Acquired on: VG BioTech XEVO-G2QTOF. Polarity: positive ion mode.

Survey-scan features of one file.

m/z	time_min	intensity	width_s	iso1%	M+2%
367.197	11.23	1.6e2	2	-	-
111.092	11.23	1.4e2	14	-	-
70.065	11.23	1.2e2	8	-	-
106.902	11.23	1.2e2	15	-	-
600.410	11.25	4.2e2	4	-	-
479.279	11.25	3.1e2	3	-	-
191.962	11.25	2.6e2	11	-	-
628.500	11.25	1.5e2	7	-	-
429.286	11.25	1.5e2	6	-	-
228.194	11.25	1.4e2	8	-	-
496.430	11.25	1.4e2	5	-	-
408.365	11.25	1.4e2	3	-	-
825.546	11.25	1.3e2	9	-	-
112.017	11.26	1.9e2	15	-	-
473.318	11.26	1.9e2	7	-	-
299.208	11.26	1.9e2	6	-	-
913.589	11.26	1.3e2	10	-	-
124.087	11.26	4.2e2	8	-	-
153.133	11.26	3.4e2	5	-	-
349.179	11.26	2.0e2	8	-	-
661.407	11.26	1.8e2	7	-	-
409.166	11.26	1.2e2	10	-	-
565.139	11.27	3.5e2	12	-	-
279.094	11.27	2.6e2	15	-	-
60.044	11.27	1.6e2	2	-	-
254.154	11.28	4.0e2	3	-	-
184.985	11.28	2.3e2	14	-	-
399.197	11.28	2.0e2	3	-	-
189.959	11.28	1.7e2	8	-	-
185.134	11.28	1.3e2	7	-	-
112.088	11.29	3.4e2	6	-	-
235.189	11.29	1.6e2	14	-	-
145.985	11.29	1.3e2	4	-	-
349.187	11.31	3.0e2	6	-	-
231.096	11.31	2.1e2	5	-	-
284.332	11.31	1.6e2	14	-	-
100.075	11.31	1.5e2	7	-	-
187.132	11.31	1.5e2	11	-	-
526.246	11.31	1.3e2	7	-	-
289.145	11.32	3.2e2	8	-	-
299.197	11.32	2.7e2	11	-	-
422.286	11.32	2.5e2	8	-	-
200.128	11.32	2.5e2	5	-	-
103.130	11.32	1.8e2	12	-	-
349.173	11.35	3.2e2	5	-	-
565.158	11.35	3.2e2	6	-	-
142.100	11.35	3.0e2	8	-	-
399.184	11.35	2.8e2	8	-	-
351.191	11.35	2.8e2	4	-	-
135.078	11.35	2.6e2	6	-	-
233.084	11.35	2.2e2	4	-	-
283.269	11.35	1.9e2	6	-	-
240.163	11.35	1.9e2	9	-	-
281.250	11.36	3.0e2	9	-	-
367.172	11.36	2.6e2	13	-	-
363.142	11.36	1.6e2	9	-	-
235.172	11.36	1.4e2	7	-	-
469.269	11.36	1.3e2	8	-	-
526.225	11.37	4.1e2	9	-	-
200.126	11.37	3.7e2	23	-	-
351.196	11.37	3.4e2	5	-	-
527.227	11.37	3.4e2	8	-	-
143.125	11.37	2.5e2	16	-	-
365.157	11.37	2.0e2	6	-	-
593.274	11.37	1.9e2	4	-	-
182.190	11.37	1.9e2	7	-	-
415.190	11.37	1.8e2	5	-	-
532.318	11.37	1.2e2	10	-	-
335.204	11.38	3.4e2	8	-	-
365.177	11.38	2.6e2	19	-	-
187.124	11.38	2.0e2	12	-	-
236.956	11.38	1.9e2	8	-	-
609.281	11.40	4.4e2	7	-	-
234.967	11.40	2.6e2	4	-	-
365.163	11.40	2.5e2	8	-	-
399.192	11.40	2.1e2	17	-	-
354.403	11.41	2.8e2	8	-	-
233.077	11.41	2.4e2	10	-	-
381.164	11.41	2.1e2	17	-	-
337.211	11.41	1.5e2	9	-	-
339.350	11.41	1.3e2	7	-	-
200.135	11.42	2.0e2	11	-	-
254.155	11.45	3.7e2	7	-	-
351.184	11.45	2.2e2	4	-	-
236.966	11.45	2.1e2	14	-	-
526.233	11.45	1.6e2	13	-	-
198.151	11.45	1.3e2	19	-	-
321.137	11.48	1.4e2	4	-	-
367.188	11.49	3.7e2	5	-	-
112.086	11.49	3.4e2	11	-	-
353.208	11.49	2.1e2	8	-	-
501.838	11.49	2.0e2	8	-	-
140.107	11.49	1.8e2	8	-	-
275.128	11.49	1.7e2	4	-	-
284.327	11.49	1.5e2	13	-	-
130.123	11.49	1.4e2	5	-	-
273.111	11.49	1.4e2	9	-	-
167.032	11.51	4.5e2	4	-	-
279.164	11.51	4.4e2	8	-	-
284.297	11.51	3.4e2	7	-	-
